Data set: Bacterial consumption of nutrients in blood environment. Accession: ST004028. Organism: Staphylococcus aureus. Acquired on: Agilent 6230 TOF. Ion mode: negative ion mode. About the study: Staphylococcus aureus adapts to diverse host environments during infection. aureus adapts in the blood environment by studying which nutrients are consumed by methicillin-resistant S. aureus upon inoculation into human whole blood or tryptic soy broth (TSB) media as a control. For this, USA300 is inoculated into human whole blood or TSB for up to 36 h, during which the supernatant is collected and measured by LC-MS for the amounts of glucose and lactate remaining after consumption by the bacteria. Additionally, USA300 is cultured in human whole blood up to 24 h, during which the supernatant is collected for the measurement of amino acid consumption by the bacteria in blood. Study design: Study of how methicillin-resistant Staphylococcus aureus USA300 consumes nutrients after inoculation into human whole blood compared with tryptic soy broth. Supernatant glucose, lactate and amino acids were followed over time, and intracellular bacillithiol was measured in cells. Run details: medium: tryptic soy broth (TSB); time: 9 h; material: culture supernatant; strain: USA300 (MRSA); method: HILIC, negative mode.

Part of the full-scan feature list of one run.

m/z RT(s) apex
756.267 660 5.5e3
136.863 661 2.9e4
104.953 661 2.6e4
500.184 661 1.2e4
316.947 661 8.7e3
218.962 661 8.6e3
431.024 662 1.1e4
164.946 663 2.7e4
651.345 663 1.7e4
363.036 663 1.5e4
154.972 663 1.2e4
98.957 663 9.0e3
306.918 663 8.5e3
566.999 663 6.2e3
153.972 663 5.6e3
498.174 664 1.5e4
129.974 664 1.4e4
420.996 664 6.6e3
488.984 664 5.7e3
433.021 664 5.4e3
172.940 665 3.1e4
335.061 665 1.9e4
357.041 665 1.4e4
509.040 665 8.4e3
121.943 665 8.4e3
90.139 665 8.3e3
126.954 665 6.5e3
414.998 665 6.1e3
1037.993 666 6.4e3
307.076 666 5.8e3
160.841 667 9.5e3
119.946 668 2.1e4
550.261 668 1.7e4
441.053 668 1.2e4
232.934 668 7.1e3
629.261 669 1.3e4
351.097 669 9.4e3
103.975 669 6.5e3
651.242 669 6.4e3
667.340 670 1.2e4
547.120 670 8.4e3
422.993 670 5.4e3
499.010 671 8.7e3
375.148 671 8.5e3
130.956 672 1.9e4
466.268 672 1.2e4
238.930 672 1.1e4
291.165 672 7.5e3
63.982 672 6.5e3
270.955 672 6.4e3
365.035 672 6.1e3
744.336 674 5.7e3
397.081 676 1.3e4
371.121 676 1.3e4
245.123 676 1.1e4
281.103 676 8.9e3
1021.592 676 7.0e3
335.151 677 7.9e3
290.109 678 2.2e4
352.092 678 1.3e4
228.116 678 1.3e4
337.106 678 1.2e4
487.200 678 6.3e3
293.101 679 2.8e4
257.124 679 1.8e4
353.102 679 1.8e4
316.114 679 1.6e4
301.129 679 1.5e4
415.125 679 1.1e4
431.118 679 1.0e4
260.124 679 7.3e3
212.020 679 5.9e3
355.098 679 5.8e3
434.171 679 5.6e3
283.104 680 4.3e4
375.151 680 2.9e4
501.245 680 1.6e4
695.299 680 1.5e4
566.279 680 1.5e4
880.389 680 7.0e3
925.519 680 6.8e3
515.266 680 6.1e3
800.502 680 5.5e3
453.209 681 4.3e4
505.243 681 4.0e4
629.308 681 4.0e4
396.187 681 2.4e4
373.207 681 2.4e4
803.420 681 1.5e4
590.332 681 1.2e4
402.191 681 8.8e3
847.421 681 8.5e3
582.296 681 8.2e3
359.192 681 7.1e3
407.236 681 6.6e3
399.098 681 6.5e3
738.393 681 6.5e3
423.226 682 3.2e4
380.228 682 2.4e4
270.059 682 1.7e4
705.374 682 1.5e4
562.331 682 1.1e4
592.285 682 7.8e3
744.435 682 7.4e3
586.318 682 6.8e3
418.145 682 6.0e3
210.086 682 5.6e3
789.470 682 5.5e3
455.217 682 5.4e3
746.355 683 3.3e4
673.401 683 3.1e4
684.383 683 2.6e4
485.228 683 2.4e4
512.317 683 2.2e4
553.369 683 2.1e4
471.242 683 2.0e4
920.465 683 1.8e4
357.249 683 1.4e4
526.331 683 1.3e4
224.102 683 1.2e4
720.356 683 1.2e4
768.340 683 9.3e3
371.263 683 8.7e3
447.232 683 7.4e3
798.377 683 6.9e3
894.464 683 6.9e3
942.447 683 6.7e3
633.363 683 6.7e3
1094.576 683 6.0e3
502.284 684 3.8e4
1096.668 684 2.5e4
922.554 684 2.0e4
748.443 684 1.7e4
812.434 684 1.5e4
770.428 684 1.2e4
642.325 684 9.7e3
367.124 684 9.6e3
751.387 684 7.0e3
632.298 684 6.3e3
464.262 684 5.7e3
834.417 684 5.5e3
676.392 685 2.8e4
350.155 685 2.3e4
640.400 685 1.3e4
698.377 685 1.0e4
546.249 685 1.0e4
695.438 686 4.5e4
331.113 686 4.4e4
366.213 686 3.8e4
520.287 686 3.7e4
222.048 686 2.2e4
675.383 686 1.8e4
717.419 686 1.5e4
414.143 686 1.4e4
445.188 686 6.1e3
1037.999 686 5.7e3
271.070 686 5.3e3
369.196 687 4.6e4
290.036 687 4.4e4
543.308 687 2.8e4
219.108 687 1.9e4
731.413 687 1.7e4
565.294 687 1.3e4
579.289 687 1.3e4
403.124 687 9.2e3
753.395 687 8.2e3
239.037 687 7.4e3
739.400 687 6.0e3
407.171 687 5.3e3
209.079 688 4.6e4
383.190 688 4.5e4
401.089 688 2.1e4
414.259 688 1.8e4
585.314 688 1.8e4
437.185 688 1.6e4
405.174 688 1.1e4
544.304 688 8.3e3
302.145 688 7.5e3
462.220 688 7.2e3
718.307 688 6.3e3
601.271 688 5.7e3
411.201 689 2.7e4
285.101 689 2.5e4
394.217 689 1.0e4
231.062 689 9.1e3
447.179 689 8.1e3
458.293 689 7.9e3
338.182 690 4.6e4
373.204 690 3.7e4
368.192 690 3.2e4
394.157 690 2.7e4
283.104 690 2.7e4
454.299 690 2.6e4
517.369 690 1.8e4
661.366 690 1.7e4
131.082 690 1.5e4
432.290 690 1.2e4
247.130 690 9.4e3
245.057 690 7.7e3
591.311 690 7.6e3
